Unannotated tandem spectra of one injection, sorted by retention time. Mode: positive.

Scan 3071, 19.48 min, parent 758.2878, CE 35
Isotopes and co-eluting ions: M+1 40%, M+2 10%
# m/z;Abundance
398.2775;2.9
454.2808;3.6
472.2093;7.0
480.1404;5.4
589.2649;8.1
590.1961;2.9
592.8459;10.5
593.4745;4.5
607.1650;9.5
608.1641;3.1
617.1836;32.1
618.2867;11.7
619.2028;3.4
635.1304;100.0
636.2077;32.0
637.3132;9.0
712.1469;5.6
721.2424;3.6
722.2567;10.5
730.3198;11.8
739.2424;23.4
740.2248;68.0

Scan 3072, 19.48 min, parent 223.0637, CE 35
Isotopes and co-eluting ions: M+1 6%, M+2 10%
# m/z;Abundance
195.1124;2.0
207.0979;100.0
209.0079;11.2

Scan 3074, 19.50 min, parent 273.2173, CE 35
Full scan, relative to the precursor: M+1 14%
# m/z;Abundance
86.0912;27.1
112.1182;5.9
130.1356;41.6
131.1673;3.2
168.1384;36.7
169.1288;2.3
186.1972;100.0
196.0058;6.1
214.0698;3.7
227.2498;38.3
230.9554;4.6
232.0107;7.2
232.9921;2.4
253.9991;4.5
255.0919;10.4

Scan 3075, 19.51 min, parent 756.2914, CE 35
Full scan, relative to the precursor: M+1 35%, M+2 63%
# m/z;Abundance
454.2755;4.2
472.2440;6.6
480.2455;6.3
498.2775;2.3
589.1821;8.0
591.1924;5.3
607.3558;9.8
617.2355;29.2
635.1691;100.0
710.2695;9.3
720.3162;9.6
728.4118;7.0
738.2076;73.5

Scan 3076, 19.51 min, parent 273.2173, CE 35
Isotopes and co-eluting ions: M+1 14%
# m/z;Abundance
86.0622;16.8
112.0695;6.8
127.0944;4.0
130.0941;28.6
132.1299;11.7
133.1461;6.8
157.1871;5.1
168.1439;11.5
186.1817;48.5
187.2350;100.0
196.2053;52.7
197.1513;4.3
211.1837;5.2
215.2001;4.6
218.1847;4.7
218.9937;4.8
228.2446;49.7
229.1897;5.9
232.8193;25.0
239.0973;4.3
256.0146;31.0
257.1314;7.1

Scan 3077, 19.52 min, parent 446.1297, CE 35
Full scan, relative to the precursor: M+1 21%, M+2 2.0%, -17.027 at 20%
# m/z;Abundance
341.3068;2.5
404.9856;5.3
410.1140;23.7
410.8484;100.0
426.9951;2.4
428.0652;21.2
428.8055;30.2
430.0440;4.5

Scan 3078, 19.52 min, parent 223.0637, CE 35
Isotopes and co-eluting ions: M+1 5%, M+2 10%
# m/z;Abundance
195.1460;2.2
207.0733;100.0
209.0164;11.0

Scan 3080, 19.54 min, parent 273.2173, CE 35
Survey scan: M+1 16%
# m/z;Abundance
112.0796;7.7
130.0907;44.7
131.0654;3.5
132.1680;15.8
137.9821;4.0
168.1912;35.3
174.1537;4.2
186.1124;100.0
187.1422;8.0
196.1467;9.0
214.1107;6.5
227.2226;43.2
228.2106;8.2
229.0999;2.0
231.0170;7.6
232.0324;11.1
232.9430;5.8
254.0186;5.6
255.0204;20.5
256.1835;7.6
264.0264;3.0

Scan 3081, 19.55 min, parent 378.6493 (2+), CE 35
# m/z;Abundance
364.8024;5.0
369.6760;100.0

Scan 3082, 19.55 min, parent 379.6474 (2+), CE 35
# m/z;Abundance
365.1341;2.8
365.8528;4.1
370.4962;100.0
371.2342;2.1

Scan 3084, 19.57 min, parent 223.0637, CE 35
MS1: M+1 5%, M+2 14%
# m/z;Abundance
207.1185;100.0
208.9162;11.8

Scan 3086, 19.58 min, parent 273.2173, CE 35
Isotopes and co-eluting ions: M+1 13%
# m/z;Abundance
112.1007;7.6
130.0820;46.9
132.1571;17.4
138.0660;11.2
168.2032;45.2
169.1827;7.1
186.1348;100.0
187.2232;14.1
196.1335;39.9
200.8986;13.1
211.0880;6.5
214.1604;7.5
227.2124;54.1
228.1433;18.3
229.0583;9.8
230.7844;35.9
231.9581;31.4
232.8938;16.4
236.1118;5.3
253.1356;6.2
256.1305;31.1
257.2916;5.9

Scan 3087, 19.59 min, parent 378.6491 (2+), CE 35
# m/z;Abundance
318.2590;2.0
336.9321;2.7
364.8483;7.2
369.6989;100.0

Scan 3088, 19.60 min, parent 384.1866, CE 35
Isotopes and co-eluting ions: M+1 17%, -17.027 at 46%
# m/z;Abundance
249.1287;5.0
316.2536;2.6
317.0249;4.6
333.9795;2.5
334.8040;6.4
340.3550;3.3
348.1620;2.2
364.8482;3.2
365.7564;8.0
366.6760;100.0
369.1267;2.9
375.7397;4.6

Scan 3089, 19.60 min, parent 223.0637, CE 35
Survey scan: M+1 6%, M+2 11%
# m/z;Abundance
205.1574;2.3
207.0818;100.0
209.1780;9.7

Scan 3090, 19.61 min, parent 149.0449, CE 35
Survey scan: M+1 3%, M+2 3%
# m/z;Abundance
121.1536;3.6
133.0438;100.0

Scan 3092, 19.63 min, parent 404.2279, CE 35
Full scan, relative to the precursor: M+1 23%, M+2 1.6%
# m/z;Abundance
189.1346;9.8
205.1580;6.7
207.2321;13.1
224.9799;100.0
229.0900;6.9
230.0360;3.0
247.1739;9.1
248.1095;3.0
332.9920;23.2
334.0204;4.0
351.0271;13.7
352.0439;2.8
358.1370;2.6
361.2926;3.4
363.8542;2.5
369.0259;26.9
369.9279;3.9
385.2271;9.9
386.0126;15.7
386.7461;33.3
393.9712;2.5
396.3939;6.8

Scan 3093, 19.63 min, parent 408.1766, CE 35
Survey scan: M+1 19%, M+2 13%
# m/z;Abundance
251.1861;6.6
269.1195;100.0
367.0104;2.3
389.8643;14.1

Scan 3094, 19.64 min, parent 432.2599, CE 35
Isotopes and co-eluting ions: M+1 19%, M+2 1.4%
# m/z;Abundance
207.1889;13.3
224.9423;16.1
285.1666;7.4
303.1947;15.0
414.0663;10.8
415.2125;100.0
422.6823;2.0

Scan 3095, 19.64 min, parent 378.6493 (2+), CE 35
# m/z;Abundance
364.8073;2.9
369.6386;100.0

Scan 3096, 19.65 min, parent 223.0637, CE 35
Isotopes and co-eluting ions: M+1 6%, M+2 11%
# m/z;Abundance
195.0046;2.1
205.0906;2.6
207.0481;100.0
209.1323;11.0

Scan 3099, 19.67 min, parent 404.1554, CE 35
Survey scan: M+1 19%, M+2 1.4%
# m/z;Abundance
120.9824;2.6
126.8989;2.5
145.1125;3.1
187.0804;10.9
189.1606;20.1
205.1030;35.0
211.0993;7.4
225.2119;5.6
229.0963;33.4
230.9870;9.3
247.1084;41.0
248.1419;3.8
249.0883;6.4
266.1064;5.9
315.1560;18.8
332.9991;100.0
351.0729;48.9
369.0410;97.9
386.3221;4.0

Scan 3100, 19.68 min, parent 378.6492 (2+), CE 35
# m/z;Abundance
364.7398;3.7
369.6818;100.0

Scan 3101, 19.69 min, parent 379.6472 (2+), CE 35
# m/z;Abundance
370.4643;100.0
371.2542;3.1

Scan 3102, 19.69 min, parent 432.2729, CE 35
# m/z;Abundance
303.2278;4.7
415.2105;100.0

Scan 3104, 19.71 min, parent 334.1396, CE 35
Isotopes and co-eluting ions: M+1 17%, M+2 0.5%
# m/z;Abundance
188.1501;70.0
189.1276;7.5
205.1010;100.0
206.1577;10.3
229.0992;6.5
316.1915;2.4
317.1927;5.3

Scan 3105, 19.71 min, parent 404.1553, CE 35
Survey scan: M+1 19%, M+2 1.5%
# m/z;Abundance
171.0890;2.1
187.2020;11.0
189.0399;18.8
205.1990;36.5
211.1394;8.3
229.1348;34.0
231.1933;5.9
247.1350;39.6
248.1637;4.7
249.1428;6.1
266.0288;5.3
315.1904;19.7
333.0148;100.0
351.1513;48.9
358.0634;3.1
369.0556;97.2

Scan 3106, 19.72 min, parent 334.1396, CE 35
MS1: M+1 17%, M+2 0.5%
# m/z;Abundance
188.1014;37.3
189.1506;64.3
205.0970;57.3
206.0653;100.0
317.1894;4.7
318.1334;5.3

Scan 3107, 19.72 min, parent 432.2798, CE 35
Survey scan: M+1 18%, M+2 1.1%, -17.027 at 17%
# m/z;Abundance
303.2823;5.1
415.2038;100.0

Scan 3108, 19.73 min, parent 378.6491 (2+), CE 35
# m/z;Abundance
220.1471;2.0
369.7351;100.0
519.2243;2.0

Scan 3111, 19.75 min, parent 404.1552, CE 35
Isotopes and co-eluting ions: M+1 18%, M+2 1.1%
# m/z;Abundance
126.9988;2.5
145.0857;3.5
173.1900;2.0
187.1902;12.6
189.1479;20.2
205.0728;36.3
211.1135;8.7
229.1020;33.3
231.1155;6.9
247.0767;38.2
248.1614;5.4
249.1281;6.4
266.0331;4.2
315.1064;16.6
333.0208;100.0
351.0245;52.4
357.9947;2.0
369.0000;95.8

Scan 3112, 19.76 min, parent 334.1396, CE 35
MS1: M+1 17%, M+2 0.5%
# m/z;Abundance
188.1660;37.3
189.1382;58.3
205.0681;47.4
206.0905;100.0
317.2234;3.7
318.1495;4.4

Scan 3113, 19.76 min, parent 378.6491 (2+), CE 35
# m/z;Abundance
220.2394;2.2
364.6678;2.6
369.7192;100.0
519.2457;2.2

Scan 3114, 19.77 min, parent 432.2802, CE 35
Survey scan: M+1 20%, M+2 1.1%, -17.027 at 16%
# m/z;Abundance
285.2221;2.5
303.3084;4.4
415.1350;100.0

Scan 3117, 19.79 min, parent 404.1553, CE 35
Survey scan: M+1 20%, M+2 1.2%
# m/z;Abundance
127.0117;3.5
145.1561;4.1
187.0235;10.3
189.0815;19.3
205.1774;39.5
211.2057;6.4
229.0575;35.1
231.1536;5.0
247.1056;40.3
249.0177;9.4
266.1438;7.7
315.0849;17.8
332.9920;100.0
351.0186;49.7
358.0536;2.7
359.1101;2.3
369.0078;87.9
385.9675;7.7

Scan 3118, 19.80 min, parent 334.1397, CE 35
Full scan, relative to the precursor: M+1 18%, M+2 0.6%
# m/z;Abundance
188.1140;36.4
189.1488;69.4
205.1361;54.2
206.1518;100.0
317.0970;6.3
318.1747;7.8
326.1697;2.9

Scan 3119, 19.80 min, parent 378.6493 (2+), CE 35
# m/z;Abundance
250.2440;2.0
310.1964;2.7
318.3350;3.5
336.8714;4.1
364.6985;9.1
369.6869;100.0
519.3234;2.2

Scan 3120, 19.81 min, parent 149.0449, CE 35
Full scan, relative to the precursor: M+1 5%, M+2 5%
# m/z;Abundance
121.0954;2.4
133.0021;100.0

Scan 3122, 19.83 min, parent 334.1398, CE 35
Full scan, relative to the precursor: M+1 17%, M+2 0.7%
# m/z;Abundance
188.1040;68.8
189.1106;8.0
205.1071;100.0
206.1310;9.9
229.0995;4.2
287.1609;4.0
316.3263;3.8
317.1487;5.0

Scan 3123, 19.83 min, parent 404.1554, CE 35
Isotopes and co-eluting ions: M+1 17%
# m/z;Abundance
145.1761;4.4
187.1649;13.3
189.1539;24.1
205.1416;27.7
224.9996;3.5
229.1706;50.1
230.8983;8.6
247.1334;31.3
248.0745;3.5
249.0102;12.3
266.0553;7.9
315.1910;27.4
332.3979;13.9
333.1680;82.9
351.0845;50.6
362.7878;3.8
367.9861;9.9
369.0945;100.0
381.8648;4.3
385.9870;9.3
387.0987;4.3
395.0988;5.5

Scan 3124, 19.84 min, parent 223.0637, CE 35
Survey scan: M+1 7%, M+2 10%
# m/z;Abundance
205.0973;2.6
207.0317;100.0
208.9945;12.4

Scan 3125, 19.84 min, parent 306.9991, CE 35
# m/z;Abundance
191.1602;4.4
265.9971;100.0
289.1449;4.6

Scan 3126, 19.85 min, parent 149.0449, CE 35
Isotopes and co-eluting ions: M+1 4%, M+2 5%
# m/z;Abundance
121.0648;2.8
133.1029;100.0

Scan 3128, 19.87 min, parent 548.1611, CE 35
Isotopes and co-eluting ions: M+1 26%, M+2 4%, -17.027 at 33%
# m/z;Abundance
282.1208;3.0
282.8352;15.5
377.0566;21.1
378.1243;2.5
395.0679;100.0
396.1472;11.9
477.0383;3.4
494.3068;2.0
495.0867;9.3
511.9925;2.9
512.9950;38.9
514.1153;3.7
529.3594;2.6
530.6172;29.9

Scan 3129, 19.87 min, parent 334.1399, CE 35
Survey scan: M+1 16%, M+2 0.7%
# m/z;Abundance
188.1245;70.8
205.1044;100.0
271.2613;2.0
316.1965;4.2
317.2364;4.2

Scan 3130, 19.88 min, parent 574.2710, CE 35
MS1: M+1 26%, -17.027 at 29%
# m/z;Abundance
231.1104;20.7
315.1340;3.4
340.7413;6.9
341.3713;2.5
358.4117;2.9
359.1287;23.8
377.1072;100.0
392.0800;2.5
392.8601;5.8
394.2011;15.1
394.9712;95.5
410.8964;10.2
521.0812;2.0
538.8728;7.4
555.7748;2.8
556.6907;26.8

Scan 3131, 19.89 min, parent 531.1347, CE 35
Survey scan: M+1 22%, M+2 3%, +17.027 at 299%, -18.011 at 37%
# m/z;Abundance
265.1866;2.9
283.1922;5.6
373.3139;6.5
377.1121;19.1
395.0056;100.0
407.1766;3.4
408.2994;2.3
415.9606;4.3
459.1371;2.9
464.2562;3.5
477.0719;4.1
485.2000;6.1
489.8179;2.5
493.5165;2.1
494.7174;5.5
495.3409;16.9
500.4548;3.0
509.5149;4.8
512.8840;89.8
518.8567;4.9
521.5840;11.5
524.5847;4.1

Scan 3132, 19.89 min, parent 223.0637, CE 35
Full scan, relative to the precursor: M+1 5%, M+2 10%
# m/z;Abundance
195.0464;2.1
205.0925;2.1
207.0721;100.0
209.0952;11.1

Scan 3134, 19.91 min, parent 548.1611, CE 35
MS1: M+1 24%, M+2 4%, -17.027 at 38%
# m/z;Abundance
282.0452;3.1
282.8203;15.0
377.1133;26.0
378.0657;2.4
395.0963;100.0
396.0571;10.0
477.0211;3.5
494.3214;3.2
495.0736;10.2
512.3155;7.1
513.0435;36.9
514.0619;4.7
529.4229;2.5
530.6115;26.3

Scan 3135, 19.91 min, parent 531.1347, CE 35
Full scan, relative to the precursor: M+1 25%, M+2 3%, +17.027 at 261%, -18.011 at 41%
# m/z;Abundance
231.1172;3.6
283.1293;4.8
359.0057;5.1
377.1421;25.8
395.1332;100.0
440.9191;3.9
443.3555;2.2
489.7667;5.1
494.5014;6.0
495.2226;14.3
502.3716;2.6
503.2403;4.5
512.0518;13.7
513.0917;85.5
517.9515;3.7
522.0003;8.8

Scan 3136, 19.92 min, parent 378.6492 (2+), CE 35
# m/z;Abundance
318.3186;6.2
355.8683;3.2
364.7210;24.1
369.6183;100.0
370.2652;3.7
519.1868;2.1

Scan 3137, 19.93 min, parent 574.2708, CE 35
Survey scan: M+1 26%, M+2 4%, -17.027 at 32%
# m/z;Abundance
231.0450;19.1
315.2049;4.9
340.9161;4.5
358.2446;2.7
358.9708;17.9
376.8828;100.0
392.8065;3.8
394.1830;11.7
394.8868;68.3
410.8560;7.7
529.7899;3.6
538.8521;3.9
555.7859;4.3
556.7126;14.0
565.5266;3.0

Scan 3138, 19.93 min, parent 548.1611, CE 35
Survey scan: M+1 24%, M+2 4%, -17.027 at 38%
# m/z;Abundance
282.0295;3.7
282.8596;12.8
283.8381;8.2
377.1030;7.2
378.1736;25.3
395.2581;42.6
396.1225;100.0
478.1227;3.6
495.4528;3.9
496.1927;10.1
513.9550;59.5
530.9070;6.9
531.7753;31.0

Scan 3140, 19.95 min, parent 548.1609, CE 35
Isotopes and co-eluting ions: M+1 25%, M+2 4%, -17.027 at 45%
# m/z;Abundance
282.8179;13.1
377.1085;22.5
395.1094;100.0
396.1319;7.8
495.0488;9.1
512.3257;3.7
513.0417;40.8
514.1450;2.8
529.8862;5.5
530.6964;21.3

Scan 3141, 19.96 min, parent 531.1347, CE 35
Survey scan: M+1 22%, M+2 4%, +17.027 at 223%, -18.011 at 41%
# m/z;Abundance
283.2015;4.0
322.9211;2.5
377.0896;17.4
383.8782;4.6
385.0507;2.8
395.0138;100.0
436.3811;3.3
494.2896;3.9
495.0299;7.0
502.2370;4.5
512.5141;36.1
513.2345;74.9
515.0458;3.0
516.2394;2.3
522.2986;4.3

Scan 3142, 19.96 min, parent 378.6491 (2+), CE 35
# m/z;Abundance
146.0093;7.0
174.1122;12.5
202.0719;2.2
220.0331;2.1
318.2185;6.7
332.2375;2.4
350.2776;3.3
355.6223;3.6
364.7534;23.9
369.6627;100.0
370.3284;3.1
519.3068;2.1

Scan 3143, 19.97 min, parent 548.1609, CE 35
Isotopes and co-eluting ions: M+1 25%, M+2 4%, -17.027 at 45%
# m/z;Abundance
283.8639;10.9
377.3691;12.0
378.2445;24.4
395.2073;41.3
396.1240;100.0
478.0995;6.9
495.3876;2.8
496.1579;11.4
513.1922;6.7
514.1370;50.0
531.0015;10.3
531.7524;35.0

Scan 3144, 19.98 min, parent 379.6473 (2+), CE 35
# m/z;Abundance
304.3646;2.8
318.3862;7.2
356.1461;2.2
364.9597;14.0
365.6986;19.1
370.4111;100.0
371.2413;2.7

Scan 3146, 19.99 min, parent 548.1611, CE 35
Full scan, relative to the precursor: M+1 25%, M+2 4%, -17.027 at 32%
# m/z;Abundance
282.1656;2.9
282.8916;14.3
377.1445;24.0
378.1850;2.1
395.0955;100.0
396.0945;10.6
476.9583;3.7
494.4920;4.1
495.1404;6.2
512.1678;4.2
513.0353;39.1
514.1050;4.8
529.3344;2.8
530.0141;3.4
530.6852;22.7
531.8829;2.2

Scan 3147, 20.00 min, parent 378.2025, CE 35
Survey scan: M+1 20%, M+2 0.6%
# m/z;Abundance
120.0604;6.3
146.0658;49.0
163.0588;6.3
174.0815;100.0
192.2385;8.3
198.1954;8.8
202.2072;17.9
219.8652;8.9
237.1620;8.9
291.1455;4.5
304.2234;9.5
309.3173;5.8
318.1791;15.2
332.1581;17.1
334.1974;7.3
336.9021;8.6
341.9146;4.9
350.2175;37.4
355.6714;16.4
360.1737;13.5
364.7195;77.6
369.7162;48.0

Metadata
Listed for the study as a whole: Physcomitrium patens, blank sample
Mass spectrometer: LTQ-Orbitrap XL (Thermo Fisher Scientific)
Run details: organism: Physcomitrium patens; strain: Gransden; treatment: 34S treatment
Study: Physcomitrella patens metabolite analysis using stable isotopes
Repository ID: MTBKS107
